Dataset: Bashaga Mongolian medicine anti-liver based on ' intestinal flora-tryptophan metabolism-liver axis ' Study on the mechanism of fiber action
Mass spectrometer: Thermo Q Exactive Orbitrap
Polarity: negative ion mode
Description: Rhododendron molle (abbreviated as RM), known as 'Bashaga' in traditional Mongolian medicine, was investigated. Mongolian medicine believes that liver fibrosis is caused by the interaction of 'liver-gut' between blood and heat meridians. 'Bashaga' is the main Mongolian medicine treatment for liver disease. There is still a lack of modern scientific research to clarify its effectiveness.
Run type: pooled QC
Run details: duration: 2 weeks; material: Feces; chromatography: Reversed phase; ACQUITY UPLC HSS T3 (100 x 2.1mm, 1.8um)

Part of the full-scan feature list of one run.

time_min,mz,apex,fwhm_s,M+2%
10.55,417.337,3.1e5,28,-
10.55,181.071,3.0e5,13,-
10.55,279.233,3.0e5,6,-
10.55,384.935,2.9e5,8,-
10.55,452.383,2.7e5,23,-
10.55,115.915,2.6e5,23,-
10.55,187.941,2.3e5,13,-
10.55,180.972,2.1e5,8,-
10.55,466.167,2.0e5,8,-
10.55,396.891,2.0e5,8,-
10.55,458.294,2.0e5,6,-
10.55,353.954,1.9e5,13,-
10.55,285.967,1.9e5,11,-
10.55,427.179,1.8e5,6,-
10.55,328.903,1.7e5,8,-
10.55,507.315,1.6e5,45,-
10.55,408.161,1.3e5,11,-
10.55,237.061,1.3e5,13,-
10.55,590.491,1.3e5,8,-
10.55,431.193,1.2e5,8,-
10.55,623.452,1.1e5,11,-
10.55,427.163,1.0e5,6,-
10.55,180.839,9.9e4,8,-
10.55,263.985,9.8e4,13,-
10.55,705.529,9.0e4,15,-
10.55,260.916,5.8e4,13,-
10.55,611.428,5.3e4,43,-
10.55,424.156,4.5e4,13,-
10.55,195.905,4.0e4,8,-
10.55,331.973,3.5e4,21,-
10.59,115.915,2.4e5,30,-
10.59,301.033,2.3e5,11,-
10.59,525.289,2.1e5,13,-
10.59,146.921,2.1e5,43,-
10.59,176.842,1.5e5,19,-
10.59,329.028,1.4e5,13,-
10.59,493.351,1.2e5,13,-
10.59,543.333,1.0e5,11,-
10.59,303.030,9.1e4,11,-
10.59,209.066,8.7e4,64,-
10.59,273.038,7.8e4,6,-
10.59,401.925,7.2e4,13,-
10.59,116.961,6.8e4,26,-
10.59,137.009,6.0e4,26,-
10.59,331.025,4.7e4,23,-
10.59,265.056,4.0e4,17,-
10.59,377.273,2.9e4,34,-
10.59,427.850,2.3e4,32,-
10.59,157.051,2.0e4,19,-
10.62,551.304,1.8e5,15,-
10.62,178.842,1.0e5,19,-
10.62,328.052,1.0e5,26,-
10.62,356.047,9.5e4,11,-
10.62,519.366,8.7e4,17,-
10.62,160.934,6.7e4,23,-
10.62,136.025,6.7e4,15,-
10.62,672.450,5.9e4,13,-
10.62,537.042,4.9e4,15,-
10.66,547.071,1.6e5,15,-
10.66,174.886,6.8e4,38,-
10.66,418.341,5.9e4,28,-
10.66,698.910,5.3e4,17,-
10.66,274.885,4.5e4,71,-
10.66,453.385,4.4e4,6,-
10.69,433.332,2.3e5,6,-
10.69,412.289,6.1e4,13,-
10.73,445.368,1.4e5,11,-
10.73,461.364,1.3e5,9,-
10.73,375.185,7.3e4,15,-
10.73,216.012,4.8e4,43,-
10.73,309.171,4.5e4,9,-
10.73,429.820,4.4e4,13,-
10.73,236.949,4.0e4,34,-
10.76,202.906,1.0e5,36,-
10.76,491.283,7.5e4,19,-
10.76,587.431,6.8e4,13,-
10.76,352.905,5.2e4,23,-
10.76,692.391,5.0e4,11,-
10.76,536.356,4.0e4,13,-
10.76,511.778,3.9e4,19,-
10.76,198.933,2.3e4,28,-
10.80,129.975,4.4e5,64,-
10.80,613.444,9.2e4,24,-
10.80,295.923,8.4e4,34,-
10.80,185.968,6.6e4,11,-
10.84,591.463,4.2e5,47,12
10.84,367.158,1.2e5,11,-
10.84,253.144,8.4e4,38,-
10.84,338.761,6.5e4,32,-
10.84,378.753,4.8e4,19,-
10.84,282.941,4.7e4,47,-
10.84,342.872,4.1e4,19,-
10.84,360.916,3.9e4,21,-
10.84,324.813,3.8e4,15,-
10.84,357.889,3.7e4,17,-
10.84,354.871,3.6e4,19,-
10.87,313.238,2.1e5,11,-
10.87,380.317,1.5e5,17,-
10.87,367.264,1.4e5,6,-
10.87,463.343,1.2e5,15,-
10.87,306.823,5.6e4,23,-
10.87,779.562,4.8e4,13,-
10.87,239.129,4.5e4,19,-
10.87,316.779,4.2e4,19,-
10.87,214.953,3.9e4,17,-
10.87,304.937,3.6e4,21,-
10.87,225.149,2.1e4,17,-
10.91,284.841,2.6e5,21,-
10.91,762.572,7.2e4,11,-
10.91,493.769,3.8e4,11,-
10.91,142.040,3.0e4,17,-
10.94,324.254,1.1e5,11,-
10.94,408.791,9.9e4,13,-
10.94,212.910,6.2e4,26,-
10.94,219.872,5.8e4,32,-
10.94,382.866,4.1e4,15,-
10.98,222.840,4.3e5,45,-
10.98,323.813,1.5e5,19,-
10.98,223.840,1.1e5,36,-
10.98,310.842,1.1e5,19,-
10.98,575.380,1.1e5,6,-
10.98,238.835,9.2e4,21,-
10.98,418.915,5.8e4,49,-
10.98,376.853,5.1e4,30,-
10.98,435.906,4.9e4,19,-
10.98,244.848,4.8e4,19,-
10.98,106.040,4.5e4,19,-
10.98,220.846,3.8e4,38,-
10.98,444.840,3.4e4,24,-
10.98,391.801,2.2e4,19,-
11.01,368.317,3.2e5,6,-
11.01,269.212,1.2e5,8,-
11.01,134.888,7.5e4,13,-
11.01,426.801,6.8e4,28,-
11.01,381.320,4.2e4,8,-
11.05,490.151,2.9e5,8,-
11.05,152.885,2.9e5,6,-
11.05,194.905,2.8e5,8,-
11.05,480.242,2.0e5,6,-
11.05,464.135,1.9e5,8,-
11.05,691.388,1.5e5,6,-
11.05,321.043,1.4e5,8,-
11.05,333.938,1.3e5,11,-
11.05,525.288,1.1e5,8,-
11.05,177.908,1.1e5,8,-
11.05,151.889,1.0e5,8,-
11.05,316.948,1.0e5,15,-
11.05,346.997,9.6e4,6,-
11.05,147.962,9.2e4,6,-
11.05,406.021,8.8e4,13,-
11.05,370.944,8.5e4,21,-
11.05,363.987,8.4e4,19,-
11.05,157.970,8.1e4,8,-
11.05,517.262,8.0e4,8,-
11.05,367.158,7.7e4,8,-
11.05,653.510,2.9e4,13,-
11.08,118.898,3.8e5,10,-
11.08,195.997,2.7e5,30,-
11.08,119.946,2.2e5,60,-
11.08,136.897,1.8e5,30,-
11.08,483.242,1.4e5,13,-
11.08,148.969,1.4e5,8,-
11.08,137.023,1.4e5,36,-
11.08,120.895,1.3e5,13,-
11.08,279.009,1.3e5,13,-
11.08,119.899,9.1e4,13,-
11.08,134.935,8.3e4,15,-
11.08,197.962,7.4e4,34,-
11.08,340.899,5.7e4,13,-
11.08,178.839,5.2e4,36,-
11.08,245.002,2.6e4,30,-
11.08,207.102,2.5e4,13,-
11.12,546.260,4.0e5,6,-
11.12,253.793,1.7e5,6,-
11.12,155.864,1.2e5,8,-
11.12,199.804,9.1e4,11,-
11.12,367.246,6.9e4,10,-
11.12,292.779,6.6e4,8,-
11.12,165.934,5.9e4,8,-
11.12,200.954,2.7e4,23,-
11.15,428.317,3.1e5,9,-
11.15,313.836,2.6e5,71,-
11.15,621.472,9.4e4,23,-
11.15,220.822,4.8e4,15,-
11.15,235.843,4.5e4,38,-
11.15,199.911,4.4e4,43,-
11.15,280.975,4.3e4,19,-
11.19,146.921,3.4e5,11,-
11.19,295.228,2.1e5,9,-
11.19,499.310,1.9e5,17,-
11.19,513.042,1.8e5,11,-
11.19,516.166,1.6e5,11,-
11.19,350.928,1.5e5,13,-
11.19,353.954,1.0e5,28,-
11.19,387.934,9.8e4,26,-
11.19,166.022,8.6e4,28,-
11.19,204.924,8.3e4,26,-
11.19,263.985,7.6e4,15,-
11.19,452.896,6.7e4,28,-
11.19,369.210,6.2e4,19,-
